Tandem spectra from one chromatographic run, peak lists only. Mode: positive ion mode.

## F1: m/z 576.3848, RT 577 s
#m/z;Intensity
89.059;116
133.084;164
144.077;172
157.118;103
166.091;210
188.106;222
232.130;124
280.151;108
381.305;114
456.372;106
537.312;999
538.309;283
539.317;108
576.381;910

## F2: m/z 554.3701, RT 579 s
#m/z;Intensity
123.079;215
132.103;215
133.089;277
144.075;222
169.194;222
186.801;222
188.105;428
217.193;243
238.110;322
421.256;308
427.299;260
551.370;267
551.623;390
554.376;999

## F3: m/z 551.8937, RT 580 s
#m/z;Intensity
89.061;999
95.088;311
117.962;354
122.064;330
133.085;818
144.078;378
164.098;416
166.088;622
193.130;311
287.148;483
295.132;344
333.780;358
353.279;320
469.352;325

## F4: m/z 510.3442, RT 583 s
#m/z;Intensity
87.043;126
110.104;130
125.138;135
133.086;202
188.099;115
247.029;120
251.205;118
341.343;133
376.958;115
430.279;126
471.399;113
508.537;334
508.580;999
510.344;839

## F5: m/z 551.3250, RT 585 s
#m/z;Intensity
177.111;46
197.084;54
219.104;55
235.117;54
282.317;90
286.303;59
347.411;42
377.216;50
381.161;42
437.537;44
464.280;46
525.961;57
535.214;51
551.326;999

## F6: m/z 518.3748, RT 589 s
#m/z;Intensity
161.016;129
177.114;152
184.887;229
193.174;146
270.316;206
301.156;131
305.128;247
361.190;999
361.240;126
362.198;274
417.257;277
474.333;221
515.349;169
516.359;124

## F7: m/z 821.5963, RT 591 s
#m/z;Intensity
78.978;85
117.089;66
131.071;84
134.087;69
157.123;81
184.071;197
185.088;74
296.955;86
387.361;67
632.275;70
685.431;72
778.094;75
804.356;79
821.595;999

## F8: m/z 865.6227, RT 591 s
#m/z;Intensity
113.059;106
127.150;104
175.138;97
216.131;114
259.057;114
284.815;123
301.135;95
424.882;106
485.719;97
530.182;110
580.417;108
787.526;110
843.750;114
865.622;999

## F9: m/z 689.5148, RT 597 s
#m/z;Intensity
109.101;39
124.088;44
265.175;39
308.220;51
353.273;42
354.216;37
368.789;46
398.150;47
469.075;46
522.992;54
683.049;44
686.427;40
686.596;41
689.519;999

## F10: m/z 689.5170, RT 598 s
#m/z;Intensity
87.044;35
88.110;30
109.105;32
131.036;31
378.329;32
387.332;40
399.237;34
399.301;41
549.494;40
557.328;31
633.049;32
661.454;31
687.460;46
689.517;999

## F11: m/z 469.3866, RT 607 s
#m/z;Intensity
123.119;60
172.115;51
214.251;113
317.824;52
338.246;61
382.435;59
384.116;61
430.110;62
466.468;67
466.536;652
467.346;54
467.458;62
467.535;752
469.386;999

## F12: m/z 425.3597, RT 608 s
#m/z;Intensity
76.956;114
94.082;96
109.064;117
140.108;89
144.065;114
173.071;72
254.825;70
324.325;100
353.656;114
365.791;73
406.395;72
408.465;73
423.367;93
425.363;999

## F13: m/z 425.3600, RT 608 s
#m/z;Intensity
82.945;101
135.120;74
144.091;75
176.152;77
198.916;84
255.140;83
278.188;69
284.295;78
353.338;84
355.985;84
365.229;81
404.686;80
407.217;68
425.359;999

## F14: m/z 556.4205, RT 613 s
#m/z;Intensity
100.075;249
118.089;157
123.114;141
124.114;341
125.115;164
145.086;135
274.161;301
275.171;195
283.263;999
284.262;411
284.285;144
356.322;427
553.371;168
554.383;139

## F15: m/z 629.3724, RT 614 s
#m/z;Intensity
87.046;133
109.101;108
129.123;87
135.007;76
174.796;77
176.065;78
199.168;105
260.803;81
340.366;94
371.095;85
486.275;83
595.663;90
627.470;77
629.372;999

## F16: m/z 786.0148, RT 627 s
#m/z;Intensity
87.044;479
117.091;234
200.123;645
203.129;710
229.145;283
233.181;333
258.163;628
279.178;260
287.188;275
316.210;371
319.211;327
457.275;242
783.534;292
786.014;999

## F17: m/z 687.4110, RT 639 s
#m/z;Intensity
87.039;140
89.051;169
133.101;166
164.016;191
175.035;135
269.833;140
271.980;142
283.270;138
321.135;135
335.156;147
559.507;171
644.428;152
685.420;166
687.410;999

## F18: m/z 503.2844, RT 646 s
#m/z;Intensity
184.893;663
185.892;596
208.887;528
229.069;644
241.104;557
268.321;528
310.875;596
387.044;672
400.241;644
405.486;624
457.275;999
464.485;577
501.471;624
501.526;547

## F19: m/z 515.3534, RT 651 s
#m/z;Intensity
135.005;207
180.872;131
231.053;91
256.911;97
258.859;93
259.092;93
298.876;141
336.796;99
344.826;131
449.358;95
456.104;121
469.312;113
513.435;97
515.355;999

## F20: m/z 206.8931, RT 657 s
#m/z;Intensity
82.943;120
108.049;153
124.086;113
126.080;105
135.102;94
148.088;203
149.071;131
150.067;999
150.106;83
150.143;70
151.069;113
165.113;107
166.100;98
173.870;79

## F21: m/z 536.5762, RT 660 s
#m/z;Intensity
194.120;56
215.209;55
254.981;55
281.297;63
282.280;590
283.282;188
283.318;56
284.295;56
285.310;61
299.304;219
299.351;55
311.302;67
338.382;55
536.576;999

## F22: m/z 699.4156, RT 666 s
#m/z;Intensity
99.079;197
135.002;190
168.817;158
198.938;174
203.132;210
242.854;210
307.191;184
320.918;184
333.194;158
417.243;174
591.357;174
621.430;171
632.489;158
699.416;999

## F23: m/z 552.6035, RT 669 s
#m/z;Intensity
99.047;159
123.116;173
141.091;189
200.855;156
254.284;317
270.320;237
282.314;999
283.317;373
296.340;159
367.017;156
482.587;153
492.378;167
513.368;164
550.631;832

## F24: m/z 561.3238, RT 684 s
#m/z;Intensity
162.055;169
223.891;158
281.284;142
282.277;146
310.312;235
325.317;162
416.362;140
457.288;153
469.162;165
489.577;149
519.548;137
559.380;999
559.517;979
561.327;592

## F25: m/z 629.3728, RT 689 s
#m/z;Intensity
106.965;145
135.001;126
205.191;117
233.173;165
283.264;141
285.016;122
305.980;165
309.278;136
348.987;150
447.288;169
574.484;126
585.543;136
598.388;176
629.377;999

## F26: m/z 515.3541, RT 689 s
#m/z;Intensity
88.075;160
102.091;135
134.998;129
176.068;131
184.888;188
196.863;155
207.911;142
256.264;173
272.751;142
282.829;131
344.830;142
406.199;125
513.500;186
515.355;999

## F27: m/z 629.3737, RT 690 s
#m/z;Intensity
91.981;139
110.911;164
135.005;129
161.021;125
162.049;113
167.109;113
208.889;123
215.144;145
280.893;104
317.229;125
401.119;113
421.002;141
627.361;108
629.374;999

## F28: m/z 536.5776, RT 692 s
#m/z;Intensity
80.951;74
88.075;112
166.998;90
207.038;89
254.283;101
282.279;267
282.313;139
283.279;130
469.395;75
469.800;82
533.331;75
534.351;74
534.539;77
536.579;999

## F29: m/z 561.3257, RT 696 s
#m/z;Intensity
83.090;119
90.979;141
135.000;135
269.994;117
281.288;111
282.286;115
310.311;205
310.665;121
399.238;123
507.701;154
515.316;160
559.380;377
559.520;518
561.326;999

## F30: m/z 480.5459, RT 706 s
#m/z;Intensity
90.975;165
145.023;148
146.976;155
153.163;155
175.038;145
204.912;162
216.920;172
243.238;143
256.267;143
256.297;148
284.298;160
303.198;155
460.457;160
480.546;999

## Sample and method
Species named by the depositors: Homo sapiens
MS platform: maXis
Preparation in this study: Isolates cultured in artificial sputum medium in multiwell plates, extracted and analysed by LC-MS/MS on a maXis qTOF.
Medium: artificial sputum medium
Material: culture
Data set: CF Strains ASM Media
MassIVE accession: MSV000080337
